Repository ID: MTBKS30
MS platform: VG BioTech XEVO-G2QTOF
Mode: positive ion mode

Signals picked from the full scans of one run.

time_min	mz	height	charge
4.19	129.055	4.0e2	-
4.19	596.168	3.2e2	-
4.20	597.193	1.1e2	-
4.23	147.069	4.6e1	-
4.49	133.100	7.0e1	-
4.53	135.114	5.7e1	-
4.54	109.100	8.1e1	-
4.61	609.294	1.7e2	-
4.61	422.195	6.8e1	-
4.62	590.273	4.0e2	-
4.62	265.158	1.1e2	-
4.63	169.083	1.1e2	-
4.64	608.286	1.5e2	-
4.87	211.169	4.2e2	1
4.87	135.119	1.6e2	-
4.87	459.224	1.1e2	-
4.87	109.101	6.9e1	-
4.88	193.157	2.0e2	-
4.89	135.116	1.2e2	-
4.96	813.348	7.9e1	-
4.97	810.344	1.9e3	-
4.97	811.358	5.4e2	-
4.97	792.334	4.0e2	1
4.97	813.363	5.2e1	-
4.97	811.333	5.5e2	-
4.97	145.059	1.8e2	-
4.97	624.265	5.4e1	-
4.98	179.042	4.3e1	-
4.98	812.352	2.3e2	-
4.98	717.303	3.7e1	-
5.00	169.089	7.1e1	-
5.02	756.333	4.7e1	-
5.03	753.313	2.4e2	-
5.22	591.284	2.5e2	-
5.23	423.203	2.3e2	-
5.23	301.178	1.8e2	-
5.24	122.028	3.0e2	-
5.24	169.088	2.3e2	-
5.24	609.295	1.8e2	-
5.24	590.277	4.8e2	-
5.30	794.355	3.7e3	1
5.30	145.059	3.3e2	-
5.30	461.206	9.9e1	-
5.30	179.048	3.0e2	-
5.30	701.302	5.8e1	-
5.31	274.100	1.3e2	-
5.31	797.352	8.3e1	-
5.36	719.324	7.6e2	1
5.36	169.088	1.7e2	-
5.37	217.084	3.0e2	-
5.37	283.175	2.1e2	-
5.37	590.281	1.1e2	-
5.37	265.161	9.7e1	-
5.37	301.188	7.8e1	-
5.37	533.226	4.2e1	-
5.37	737.332	3.5e3	1
5.37	739.349	2.4e2	1
5.37	551.246	5.8e1	-
5.38	721.314	1.0e2	-
5.38	188.034	7.4e1	-
5.38	122.026	1.2e2	-
5.39	720.340	2.0e2	-
5.39	122.030	5.7e1	-
5.48	406.199	6.5e1	-
5.49	574.290	6.7e1	-
5.51	122.027	5.6e1	-
5.59	125.098	9.5e1	-
5.59	123.076	7.7e1	-
5.61	107.085	7.6e1	-
5.63	123.081	9.1e1	-
5.75	123.082	6.2e1	-
5.87	123.077	1.3e2	-
5.87	568.209	1.0e2	-
5.87	531.185	6.1e1	-
5.87	153.089	3.8e1	-
5.90	169.085	1.5e3	1
5.90	567.223	1.4e3	1
5.90	170.085	1.1e2	-
5.91	567.230	1.2e3	1
5.91	125.094	1.7e2	-
5.91	151.074	1.0e2	-
5.92	265.159	6.8e1	-
5.93	283.170	1.0e2	-
5.93	549.221	5.2e1	-
5.93	550.203	3.0e1	-
5.95	531.212	9.9e1	-
5.95	225.131	3.1e1	-
6.25	123.081	1.0e2	-
6.26	123.076	1.1e2	-
6.27	169.087	4.8e1	-
6.90	469.257	1.1e3	1
6.90	169.088	4.2e2	-
6.90	433.239	4.0e2	-
6.90	266.165	1.1e2	-
6.90	451.250	9.3e1	-
6.90	415.224	7.9e1	-
10.87	109.101	4.7e1	-
10.90	83.086	1.4e2	-
10.91	95.084	1.2e2	-
10.92	97.099	4.8e1	-
11.10	622.275	5.0e2	-
11.13	224.166	3.0e2	-
11.17	593.275	1.4e3	-
11.31	226.168	5.0e1	-
11.35	224.162	3.4e2	-
11.39	607.291	2.4e3	1
11.50	124.107	6.2e1	-
11.64	124.113	1.4e2	-
11.69	224.159	1.4e2	-
11.70	224.167	2.3e2	-
11.76	124.109	8.7e1	-
12.04	224.164	1.8e2	-
12.48	224.166	1.1e2	-
12.49	124.111	1.4e2	-
12.56	226.176	7.3e1	-
12.61	224.161	1.8e2	-
12.62	224.170	7.3e1	-
12.64	224.166	2.0e2	-
12.66	224.156	5.5e1	-
12.68	225.169	5.9e1	-
12.71	124.112	7.8e1	-
13.42	97.969	5.8e1	-
14.23	97.970	4.8e1	-
14.36	97.967	2.4e1	-
